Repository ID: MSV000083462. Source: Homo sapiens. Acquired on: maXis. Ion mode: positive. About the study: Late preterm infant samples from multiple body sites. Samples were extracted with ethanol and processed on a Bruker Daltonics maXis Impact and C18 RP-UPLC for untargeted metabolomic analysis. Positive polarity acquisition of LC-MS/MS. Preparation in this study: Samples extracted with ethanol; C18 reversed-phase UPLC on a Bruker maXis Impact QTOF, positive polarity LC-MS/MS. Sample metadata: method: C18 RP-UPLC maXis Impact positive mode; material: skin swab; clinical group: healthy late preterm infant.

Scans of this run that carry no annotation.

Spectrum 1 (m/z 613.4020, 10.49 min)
(610.086,100) (610.420,70) (609.752,51) (610.749,18) (611.086,6) (609.414,5) (505.353,3) (389.255,3) (611.413,3) (174.073,3) (563.373,3) (232.111,2) (506.341,2) (247.049,2) (175.134,2) (209.033,2) (481.231,2) (564.386,2) (610.009,2) (307.087,2)

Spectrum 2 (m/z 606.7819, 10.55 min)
(175.132,100) (117.090,56) (108.084,53) (447.295,47) (157.124,46) (87.045,43) (401.460,38) (409.275,36) (115.079,35) (232.115,29) (99.080,28) (603.415,28) (174.076,26) (367.264,25) (204.090,24) (233.117,23) (389.251,22)

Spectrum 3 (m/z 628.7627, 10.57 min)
(628.764,100) (447.294,3) (389.256,3) (505.339,2) (286.884,2) (203.093,2) (174.072,2) (621.422,2) (175.134,2) (496.334,2) (563.365,1) (232.115,1) (448.287,1) (467.312,1) (313.197,1) (554.378,1) (597.319,1) (525.345,1) (409.263,1) (157.102,1) (409.766,1) (233.114,1) (467.810,1) (261.131,1) (525.864,1) (371.243,1)

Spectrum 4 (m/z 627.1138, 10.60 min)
(624.038,100) (389.257,15) (563.374,14) (174.073,14) (505.340,13) (261.138,12) (621.430,12) (232.117,12) (447.292,10) (438.290,10) (203.099,9) (542.014,9) (204.093,9) (623.033,9) (155.079,9) (496.332,8) (560.029,8) (117.089,8) (625.039,8) (467.314,7) (342.223,7) (409.268,7) (291.158,7) (233.113,7) (313.200,7) (351.229,7) (175.133,7) (371.244,6)

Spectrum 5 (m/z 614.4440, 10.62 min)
(108.086,100) (117.092,68) (447.294,67) (389.254,55) (175.133,51) (137.107,48) (157.123,42) (99.081,41) (505.335,38) (115.076,36) (233.176,31) (87.044,30) (331.211,25) (563.379,25) (195.149,24) (166.129,20) (564.381,15) (445.283,15) (371.243,15) (186.123,15) (291.216,12) (429.287,12) (448.298,12) (255.158,10) (561.367,10) (79.066,10) (487.326,10) (506.342,10)

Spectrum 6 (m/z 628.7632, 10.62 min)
(628.764,100) (447.296,3) (203.093,2) (563.381,2) (621.423,2) (389.254,1) (438.293,1) (505.339,1) (371.246,1) (409.272,1) (155.079,1) (467.310,1) (467.812,1) (233.175,1) (175.135,1) (249.063,1) (503.325,1) (117.091,1) (380.245,1) (331.210,1) (233.111,1) (232.115,1) (622.423,1) (186.125,1) (380.750,1) (174.073,1) (262.134,1) (409.763,1)

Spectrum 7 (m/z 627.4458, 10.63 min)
(624.036,100) (447.295,40) (203.093,32) (389.254,31) (232.115,29) (621.425,27) (438.290,25) (467.316,23) (505.336,23) (563.381,23) (261.135,20) (175.070,20) (409.270,19) (117.092,16) (625.041,16) (174.071,16) (409.769,16) (496.333,15) (204.094,15) (186.124,13) (380.250,13) (233.116,12) (371.245,12) (175.134,12) (467.821,11) (525.353,11) (597.319,10) (233.175,10)

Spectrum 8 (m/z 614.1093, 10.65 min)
(108.086,100) (117.091,85) (447.294,61) (175.133,60) (137.107,56) (389.253,55) (505.337,52) (157.121,44) (563.384,36) (233.176,32) (87.046,32) (166.128,28) (99.083,28) (186.124,20) (313.201,17) (506.343,17) (371.242,16) (115.077,16) (195.150,15) (448.302,15) (487.329,15) (445.284,14) (291.218,14) (429.285,13) (503.323,12) (564.379,11) (176.134,10) (244.167,10)

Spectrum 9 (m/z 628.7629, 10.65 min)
(628.764,100) (621.418,2) (389.253,2) (409.272,2) (447.295,2) (563.380,2) (174.070,1) (505.340,1) (438.291,1) (117.091,1) (525.353,1) (155.078,1) (203.092,1) (496.335,1) (232.111,1) (467.312,1) (249.064,1) (261.135,1) (467.817,1) (286.885,1) (438.795,1) (525.857,1) (539.269,1) (380.751,1) (115.077,1) (233.175,1) (331.211,1) (99.081,1)

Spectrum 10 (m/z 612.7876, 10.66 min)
(117.091,100) (108.087,91) (447.295,81) (175.132,71) (389.254,69) (137.106,49) (505.337,48) (563.381,46) (115.076,45) (87.045,44) (157.121,38) (166.130,36) (233.175,34) (99.081,32) (195.151,26) (331.211,24) (313.199,23) (429.284,19) (186.126,17) (81.033,16) (448.303,16) (371.237,15) (487.323,14) (445.280,13) (390.254,12) (224.173,11) (561.362,11) (506.342,11)

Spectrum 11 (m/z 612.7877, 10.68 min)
(108.087,100) (117.092,84) (175.134,68) (447.296,68) (137.107,60) (389.254,59) (157.123,51) (563.381,51) (233.177,49) (505.340,48) (166.127,42) (115.076,41) (99.081,37) (87.046,29) (448.302,27) (195.151,26) (371.241,22) (313.202,19) (564.381,18) (429.283,17) (331.210,17) (186.125,16) (506.342,16) (487.328,13) (610.088,12) (445.281,11) (215.153,11) (291.216,10)

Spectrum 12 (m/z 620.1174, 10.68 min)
(540.009,100) (477.992,33) (558.020,30) (475.997,20) (409.269,19) (455.990,17) (393.973,16) (447.298,15) (415.976,15) (438.292,14) (380.249,13) (389.254,13) (413.979,12) (467.312,11) (541.012,10) (331.956,9) (496.331,9) (117.091,9) (505.335,8) (467.813,7) (438.792,7) (351.229,6) (563.384,6) (351.961,6) (371.243,6) (409.771,6) (525.356,5) (289.943,5)

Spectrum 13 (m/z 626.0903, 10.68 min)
(623.036,100) (624.038,18) (622.031,12) (541.015,9) (559.023,4) (623.384,4) (447.298,4) (232.115,4) (540.009,4) (478.996,4) (621.429,3) (203.094,3) (505.335,3) (563.390,3) (438.286,3) (117.093,3) (409.270,3) (389.250,2) (380.248,2) (477.994,2) (475.998,2) (351.227,2) (438.795,2) (467.312,2) (249.063,2) (393.967,2) (413.982,2) (313.200,2)

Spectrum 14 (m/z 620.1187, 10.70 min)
(540.010,100) (477.991,43) (558.020,37) (475.996,22) (393.974,22) (455.989,20) (413.979,16) (409.269,14) (415.975,13) (438.291,13) (467.310,12) (447.297,11) (389.254,11) (380.248,11) (331.957,11) (541.010,10) (505.336,9) (351.963,9) (496.333,8) (467.809,8) (351.229,7) (438.791,7) (496.834,6) (117.090,6) (457.988,6) (331.209,6) (380.749,6) (371.245,6)

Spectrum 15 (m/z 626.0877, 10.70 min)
(623.035,100) (624.038,21) (622.032,10) (541.013,9) (389.254,4) (623.383,4) (447.296,4) (540.007,4) (409.269,3) (622.948,3) (559.022,3) (563.386,3) (174.072,3) (232.114,3) (478.998,3) (624.386,3) (438.290,3) (203.095,3) (117.091,2) (621.419,2) (261.135,2) (505.336,2) (622.429,2) (438.798,2) (393.977,2) (371.242,2) (477.990,2) (175.132,2)

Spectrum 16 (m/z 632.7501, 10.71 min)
(629.432,100) (629.766,53) (629.097,53) (630.101,19) (630.440,4) (628.763,3) (286.887,2) (563.380,2) (288.881,2) (505.339,2) (630.762,1) (629.522,1) (621.418,1) (251.059,1) (389.253,1) (270.872,1) (249.061,1) (289.096,1) (629.021,1) (629.319,1)

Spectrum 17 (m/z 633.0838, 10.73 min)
(629.766,100) (629.429,86) (630.102,47) (630.432,10) (629.096,9) (288.879,8) (286.882,6) (563.383,6) (268.874,6) (249.066,5) (628.763,4) (505.338,4) (389.257,4) (108.087,4) (630.769,3) (157.122,3) (305.090,3) (307.114,3) (87.046,3) (503.323,3) (204.092,3) (597.311,3) (631.400,3) (619.412,3)

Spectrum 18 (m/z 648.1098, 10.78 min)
(648.110,100) (337.106,32) (338.109,6) (563.380,3) (447.292,3) (380.241,3) (467.305,2) (505.335,2) (203.096,2) (174.071,2) (232.113,2) (409.272,2) (409.767,2) (117.094,2) (622.438,2) (115.077,1) (525.358,1) (233.173,1) (249.063,1) (445.284,1) (380.749,1) (175.073,1) (525.851,1) (157.104,1) (564.386,1)

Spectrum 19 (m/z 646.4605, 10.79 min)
(337.107,100) (389.248,37) (174.074,31) (447.296,29) (496.326,27) (175.072,23) (505.337,23) (438.295,23) (563.381,19) (409.272,18) (467.315,18) (117.091,17) (525.357,17) (622.418,16) (186.124,14) (380.255,14) (203.094,13) (439.299,13) (232.118,13) (448.297,13) (157.123,13) (621.424,13) (233.174,13) (467.815,12) (371.245,12) (175.130,11) (99.082,11) (365.153,11)

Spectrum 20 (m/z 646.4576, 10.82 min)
(337.104,100) (389.256,45) (447.295,45) (505.339,43) (409.268,41) (621.424,39) (496.329,38) (467.309,37) (563.379,36) (380.253,29) (174.075,25) (409.772,24) (380.746,24) (155.079,23) (233.176,23) (204.089,23) (438.794,23) (438.286,22) (496.832,22) (175.131,21) (157.119,20) (313.200,20) (117.090,20) (445.278,19) (525.347,19) (203.096,17) (331.211,16) (322.205,15)

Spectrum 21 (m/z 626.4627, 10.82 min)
(623.035,100) (624.037,27) (541.012,10) (117.091,7) (175.132,6) (623.382,5) (478.992,4) (559.027,4) (115.075,3) (540.010,3) (477.993,3) (476.999,3) (99.081,3) (233.176,2) (622.035,2) (542.007,2) (108.086,2) (87.045,2) (624.384,2) (505.336,2) (157.120,2) (560.026,1) (447.298,1) (393.975,1) (456.992,1) (415.972,1) (455.990,1) (414.975,1)

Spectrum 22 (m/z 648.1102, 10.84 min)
(648.110,100) (337.107,10) (621.420,3) (389.254,2) (563.374,2) (438.294,2) (409.270,2) (447.293,2) (467.310,2) (338.111,2) (174.073,2) (175.134,1) (505.338,1) (232.110,1) (525.353,1) (117.092,1) (496.329,1) (583.401,1) (351.227,1) (409.766,1) (380.253,1) (467.808,1) (438.793,1) (622.420,1) (371.246,1) (249.070,1) (313.202,1) (468.320,1)

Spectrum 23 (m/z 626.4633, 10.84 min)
(623.035,100) (624.037,28) (541.010,8) (117.092,8) (559.025,5) (623.383,5) (175.132,4) (99.079,4) (478.999,4) (542.017,3) (87.046,3) (622.032,3) (115.076,3) (477.988,2) (108.086,2) (624.387,2) (456.994,2) (157.120,2) (476.995,2) (475.992,2) (394.974,1) (479.986,1) (540.008,1) (233.173,1) (393.975,1) (558.022,1) (560.012,1) (59.052,1)

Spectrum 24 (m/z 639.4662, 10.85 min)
(438.291,100) (409.269,94) (496.332,91) (447.296,91) (380.248,89) (467.313,75) (117.092,65) (389.250,61) (438.793,48) (505.341,47) (525.353,47) (467.812,46) (409.772,42) (313.200,40) (157.104,39) (563.379,38) (186.125,35) (554.374,33) (351.227,33) (175.133,31) (331.213,28) (621.421,26) (487.322,24) (233.177,23) (429.287,23) (437.276,22) (445.277,22) (342.222,21)

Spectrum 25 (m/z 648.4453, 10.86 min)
(648.444,100) (337.106,9) (447.295,3) (409.271,3) (438.292,3) (389.254,3) (505.338,3) (467.310,2) (621.424,2) (563.379,2) (409.772,2) (496.333,1) (232.116,1) (467.811,1) (313.199,1) (174.073,1) (371.243,1) (338.113,1) (351.225,1) (438.791,1) (117.092,1) (380.248,1) (496.838,1) (261.139,1) (622.432,1) (186.125,1) (342.222,1) (525.348,1)

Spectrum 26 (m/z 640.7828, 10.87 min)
(409.271,100) (447.297,97) (438.290,96) (389.253,65) (467.312,63) (380.248,62) (505.337,56) (438.792,49) (117.091,47) (467.814,45) (496.838,44) (496.333,43) (525.355,38) (563.378,37) (351.227,37) (371.242,34) (380.750,33) (621.423,32) (175.133,30) (554.378,28) (409.772,28) (186.123,28) (313.199,27) (342.222,25) (638.429,25) (503.324,24) (331.211,23) (495.323,22)

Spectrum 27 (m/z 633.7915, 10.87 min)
(108.086,100) (117.092,70) (447.294,53) (389.254,47) (233.177,45) (175.133,43) (563.378,38) (137.106,38) (505.337,37) (166.127,35) (621.422,33) (115.076,30) (157.122,30) (195.150,26) (186.123,21) (99.081,18) (429.287,18) (87.044,18) (313.202,17) (331.215,16) (288.882,15) (506.341,15) (503.324,14) (224.172,14) (286.884,12) (545.369,11) (371.244,11) (177.120,11)

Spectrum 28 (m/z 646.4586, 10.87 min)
(447.295,100) (337.105,95) (505.337,90) (621.428,85) (563.379,81) (467.313,74) (380.252,73) (389.252,65) (117.092,65) (203.091,60) (438.291,59) (174.073,59) (409.265,56) (496.328,51) (232.115,48) (155.078,48) (175.135,47) (351.228,44) (438.791,43) (525.354,41) (331.208,40) (313.199,35) (175.071,35) (186.124,35) (157.105,34) (157.125,32) (371.242,32) (496.836,32)

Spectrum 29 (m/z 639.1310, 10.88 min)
(389.253,100) (409.270,97) (438.288,90) (447.298,87) (467.311,78) (380.249,70) (496.332,68) (505.338,67) (438.792,64) (175.134,49) (467.813,47) (351.224,41) (563.375,41) (409.770,41) (525.355,40) (342.219,38) (117.092,37) (371.242,33) (621.425,32) (186.125,28) (157.104,27) (322.207,26) (525.856,26) (496.834,26) (233.176,23) (439.298,23) (408.261,22) (313.200,21)

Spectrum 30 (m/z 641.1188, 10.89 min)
(438.292,100) (447.296,96) (467.311,89) (409.269,85) (380.248,84) (389.252,70) (496.330,67) (505.340,63) (117.091,51) (496.833,49) (525.356,49) (351.226,44) (621.425,42) (467.815,41) (313.200,41) (438.792,38) (409.770,34) (175.134,31) (563.382,31) (554.374,30) (186.124,26) (331.210,26) (371.245,26) (439.294,24) (380.751,22) (448.301,20) (342.225,20) (233.172,19)

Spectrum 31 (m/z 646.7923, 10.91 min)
(447.295,100) (409.269,82) (337.105,78) (621.421,71) (389.253,69) (380.250,62) (505.337,60) (467.311,56) (563.378,53) (438.293,50) (203.094,46) (467.818,42) (438.794,42) (622.427,38) (232.116,36) (496.336,34) (175.133,30) (525.350,28) (117.091,28) (155.081,27) (313.199,26) (525.857,25) (174.073,25) (448.297,25) (554.374,23) (380.748,22) (564.381,22) (496.840,21)

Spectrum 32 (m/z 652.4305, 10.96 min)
(649.113,100) (648.779,90) (337.106,65) (649.446,53) (648.450,14) (649.783,12) (338.111,10) (648.105,4) (621.413,3) (505.341,3) (447.298,3) (650.110,3) (117.092,3) (249.060,3) (174.069,3) (365.158,3) (563.389,2) (108.083,2) (367.146,2) (423.186,2) (175.067,2) (339.108,2) (261.139,2) (175.132,2) (649.271,2) (389.246,2) (481.241,2) (262.130,2)

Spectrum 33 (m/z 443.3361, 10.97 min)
(443.335,100) (399.225,7) (163.079,5) (441.324,4)

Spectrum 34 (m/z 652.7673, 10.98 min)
(337.107,100) (649.112,65) (649.447,52) (649.778,32) (338.111,23) (563.378,12) (648.779,10) (365.147,7) (174.072,6) (652.776,6) (447.296,5) (650.110,5) (505.336,5) (307.105,5) (249.064,5) (389.253,4) (539.276,4) (175.130,4) (648.444,4) (117.090,4) (423.188,4) (209.031,3) (59.053,3) (157.123,3) (650.051,3) (503.323,3)

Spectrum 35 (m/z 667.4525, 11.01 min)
(667.456,100) (365.138,6) (438.284,5) (447.300,4) (409.273,4) (467.313,4) (261.132,4) (621.428,4) (389.259,4) (115.075,3) (505.334,3) (157.121,3) (175.132,3) (380.247,2) (467.819,2)

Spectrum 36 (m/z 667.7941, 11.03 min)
(667.792,100) (467.311,4) (438.296,4) (117.092,4) (447.293,3) (380.246,3) (621.425,3) (389.250,3) (157.104,3) (175.134,3) (496.332,2) (561.373,2) (525.345,2) (563.377,2) (115.076,2) (619.402,2) (371.240,2) (505.339,2) (365.138,2) (641.427,2) (409.268,2) (563.331,2) (174.073,2) (249.065,2)

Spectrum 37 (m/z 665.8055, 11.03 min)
(663.470,100) (505.338,58) (621.418,57) (467.310,54) (409.773,52) (409.266,51) (117.092,50) (563.380,49) (232.112,48) (467.812,44) (438.294,43) (496.328,35) (445.278,31) (447.300,31) (438.787,30) (174.077,30) (380.242,30) (466.296,29) (389.249,26) (379.743,25) (554.372,25) (619.403,24) (506.334,24)

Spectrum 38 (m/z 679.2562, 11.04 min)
(365.137,100) (337.106,50) (366.141,16) (338.112,9) (677.414,8) (288.875,4) (272.866,3) (290.877,3)

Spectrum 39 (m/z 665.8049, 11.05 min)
(409.267,100) (663.469,85) (438.289,78) (380.249,76) (447.295,75) (467.310,72) (563.380,58) (174.074,57) (117.092,56) (525.354,54) (505.337,48) (621.417,44) (448.305,43) (261.139,43) (496.835,42) (438.796,42) (583.402,41) (232.114,41) (554.373,40) (389.257,36) (371.245,36) (622.419,36) (365.140,34) (351.228,32) (322.205,32) (380.744,30) (290.159,28) (291.219,28)

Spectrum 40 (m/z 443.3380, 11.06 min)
(443.337,100) (441.320,6) (389.170,6) (399.234,4)

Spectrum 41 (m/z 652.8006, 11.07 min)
(337.107,100) (338.108,22) (108.087,16) (649.118,16) (389.254,13) (649.447,12) (447.293,11) (505.339,11) (563.380,10) (117.091,10) (137.105,10) (157.121,9) (166.125,8) (233.175,8) (175.133,8) (87.045,7) (621.426,6) (649.781,5) (99.082,5) (173.117,5) (186.124,3) (174.071,3) (195.146,3) (101.094,3) (115.078,3) (365.151,3) (313.202,3) (619.415,3)

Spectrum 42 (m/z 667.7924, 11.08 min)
(667.792,100) (438.289,3) (505.339,3) (447.294,3) (409.265,2) (467.315,2) (380.249,2) (525.351,2) (563.378,2) (621.424,2) (389.257,2) (525.855,1) (186.126,1) (496.332,1) (175.134,1) (622.429,1) (409.772,1) (313.201,1) (157.124,1) (203.093,1) (117.094,1) (496.836,1) (467.816,1) (342.220,1) (524.338,1) (215.147,1) (380.747,1) (233.178,1)

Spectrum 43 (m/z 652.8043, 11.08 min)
(337.105,100) (108.086,18) (338.109,17) (117.092,15) (157.123,14) (649.118,10) (505.340,9) (649.451,9) (137.107,9) (563.379,9) (447.294,8) (621.412,8) (175.134,7) (649.786,6) (99.082,6) (87.043,5) (389.247,5) (233.174,5) (115.078,5) (339.115,5) (186.125,4) (166.128,4) (371.245,4) (195.150,4) (506.347,4) (619.409,4) (331.208,3) (193.146,3)

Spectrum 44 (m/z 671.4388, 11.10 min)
(668.126,100) (667.792,88) (668.461,72) (668.796,22) (667.458,9) (669.126,8) (621.419,2) (174.072,2) (365.151,2) (669.456,2) (249.066,2) (286.885,2) (669.931,2) (203.092,2) (268.871,1) (270.873,1) (668.571,1) (669.366,1) (99.080,1) (307.101,1) (250.860,1) (667.312,1) (563.355,1) (505.336,1) (563.388,1) (668.335,1)

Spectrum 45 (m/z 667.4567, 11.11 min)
(667.457,100) (438.289,4) (467.308,3) (496.333,3) (447.299,3) (409.266,3) (505.338,3) (621.423,3) (389.255,3) (563.377,2) (525.355,2) (117.091,2) (438.790,2) (496.830,2) (380.247,2) (380.747,1) (622.424,1) (351.226,1) (583.394,1) (467.813,1) (371.243,1) (409.774,1) (175.134,1) (612.418,1) (186.126,1) (313.200,1) (506.342,1) (448.299,1)

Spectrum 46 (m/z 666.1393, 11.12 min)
(563.382,100) (447.293,95) (467.312,82) (380.246,77) (621.422,76) (438.289,73) (409.271,73) (505.336,72) (389.252,66) (496.330,61) (371.243,55) (525.354,50) (203.094,44) (525.852,44) (467.813,43) (174.072,40) (175.132,40) (380.750,35) (496.827,33) (390.260,30) (438.795,30) (342.223,29) (232.113,29) (186.125,27) (351.727,27) (409.770,26) (554.883,26) (583.392,26)

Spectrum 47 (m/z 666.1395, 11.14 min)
(447.294,100) (438.291,91) (409.268,85) (467.312,78) (621.419,74) (505.338,71) (525.356,61) (389.254,58) (496.331,55) (380.246,54) (467.813,52) (563.382,49) (351.228,47) (438.790,47) (409.769,44) (186.125,40) (313.200,37) (233.177,35) (371.245,35) (175.134,29) (174.071,29) (525.852,28) (117.090,27) (583.395,25) (622.427,24) (232.112,23) (380.750,23) (554.367,20)

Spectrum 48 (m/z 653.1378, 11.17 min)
(337.105,100) (137.107,23) (447.293,23) (117.092,22) (166.128,22) (157.123,20) (108.086,20) (175.133,19) (338.111,18) (505.339,16) (563.379,15) (233.173,14) (389.250,12) (621.416,12) (115.075,11) (331.207,11) (87.044,10) (99.081,8) (313.204,7) (622.420,6) (371.244,6) (234.178,6) (506.338,6) (186.122,5) (339.114,5) (215.153,5) (429.286,4) (158.126,4)

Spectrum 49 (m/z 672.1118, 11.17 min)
(668.461,100) (668.795,74) (669.125,30) (668.128,15) (669.462,9) (563.378,6) (621.420,6) (365.147,5) (667.799,5) (174.071,5) (505.337,5) (286.886,4) (669.794,4) (249.063,4) (203.092,4) (307.103,4) (447.293,4) (117.091,3) (423.189,3) (268.875,3) (669.933,3) (541.269,3) (175.075,3) (99.079,3) (347.137,3) (155.081,2) (175.134,2) (217.090,2)

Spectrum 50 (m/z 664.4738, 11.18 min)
(409.269,100) (467.308,88) (447.298,87) (438.289,84) (496.331,82) (621.420,82) (563.379,79) (505.338,77) (380.248,76) (389.250,73) (525.352,59) (467.814,53) (438.789,53) (371.242,46) (496.832,44) (175.132,43) (351.224,41) (554.373,38) (448.298,35) (203.092,34) (117.091,34) (380.747,33) (525.854,32) (409.769,32) (331.211,32) (506.347,31) (468.315,31) (313.200,30)

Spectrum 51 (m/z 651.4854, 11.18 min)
(337.106,100) (175.133,29) (117.090,28) (108.086,26) (648.444,25) (338.112,23) (447.292,19) (115.076,17) (505.338,16) (99.080,15) (648.110,14) (157.124,13) (137.106,11) (389.255,11) (621.415,10) (87.045,10) (563.381,10) (648.774,10) (649.116,8) (195.151,7) (233.177,7) (166.128,6) (224.171,6) (313.199,6) (429.289,5) (545.365,5) (186.125,5) (101.098,4)
